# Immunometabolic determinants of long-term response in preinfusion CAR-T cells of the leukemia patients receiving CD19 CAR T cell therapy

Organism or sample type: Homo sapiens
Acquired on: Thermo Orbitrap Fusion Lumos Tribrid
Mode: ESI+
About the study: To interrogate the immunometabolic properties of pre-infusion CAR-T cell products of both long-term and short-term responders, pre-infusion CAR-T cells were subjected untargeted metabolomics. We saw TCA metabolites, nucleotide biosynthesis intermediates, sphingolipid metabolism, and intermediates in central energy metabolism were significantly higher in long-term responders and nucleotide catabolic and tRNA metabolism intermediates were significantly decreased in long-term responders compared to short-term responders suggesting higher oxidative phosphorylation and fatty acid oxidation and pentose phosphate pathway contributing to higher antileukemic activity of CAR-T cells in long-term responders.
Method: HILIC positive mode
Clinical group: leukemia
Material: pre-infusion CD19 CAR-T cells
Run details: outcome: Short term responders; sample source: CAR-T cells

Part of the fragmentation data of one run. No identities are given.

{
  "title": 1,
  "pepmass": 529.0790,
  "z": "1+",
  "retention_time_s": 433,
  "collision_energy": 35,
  "ms2": [[283.070, 100], [365.073, 11], [447.077, 8]]
}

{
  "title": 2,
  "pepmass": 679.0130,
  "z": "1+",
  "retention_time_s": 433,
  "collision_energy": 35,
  "ms2": [[104.992, 56], [186.996, 70], [268.999, 100], [283.070, 9], [351.002, 10], [433.005, 50], [515.009, 11]]
}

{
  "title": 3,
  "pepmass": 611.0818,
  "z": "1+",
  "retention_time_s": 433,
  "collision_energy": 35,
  "ms2": [[283.070, 100], [355.071, 4], [356.071, 4], [365.074, 10], [447.077, 13]]
}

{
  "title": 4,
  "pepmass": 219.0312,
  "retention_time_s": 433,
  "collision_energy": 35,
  "ms2": [[62.091, 3], [112.865, 3], [130.019, 3], [130.915, 3], [182.228, 3], [219.031, 100]]
}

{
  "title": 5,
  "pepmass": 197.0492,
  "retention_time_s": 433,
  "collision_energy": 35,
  "ms2": [[62.982, 6], [65.092, 4], [134.045, 4], [179.039, 8], [179.119, 4], [197.050, 100]]
}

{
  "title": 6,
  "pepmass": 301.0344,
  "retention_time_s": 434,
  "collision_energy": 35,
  "ms2": [[219.031, 100]]
}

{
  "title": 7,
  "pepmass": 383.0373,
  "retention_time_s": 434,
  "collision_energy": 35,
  "ms2": [[219.032, 100], [301.035, 40], [322.868, 4]]
}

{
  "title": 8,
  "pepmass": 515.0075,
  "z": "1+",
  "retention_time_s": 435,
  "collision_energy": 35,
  "ms2": [[104.992, 64], [186.996, 72], [268.999, 100], [351.002, 3], [433.005, 3]]
}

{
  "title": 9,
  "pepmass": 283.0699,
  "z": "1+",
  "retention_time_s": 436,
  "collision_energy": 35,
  "ms2": [[118.971, 1], [152.959, 1], [239.044, 1], [283.070, 100]]
}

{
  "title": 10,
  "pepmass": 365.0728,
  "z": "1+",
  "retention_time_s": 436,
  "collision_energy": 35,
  "ms2": [[283.070, 100]]
}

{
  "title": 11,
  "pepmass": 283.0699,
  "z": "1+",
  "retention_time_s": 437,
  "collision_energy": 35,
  "ms2": [[57.038, 64], [68.224, 60], [69.660, 57], [78.850, 65], [102.957, 58], [107.358, 52], [108.412, 64], [135.237, 63], [149.603, 69], [149.613, 70], [149.623, 98], [149.634, 100], [153.586, 72], [178.287, 82], [183.355, 69], [225.831, 69]]
}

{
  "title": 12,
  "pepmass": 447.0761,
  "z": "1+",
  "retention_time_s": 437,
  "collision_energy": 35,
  "ms2": [[283.070, 100], [365.074, 3]]
}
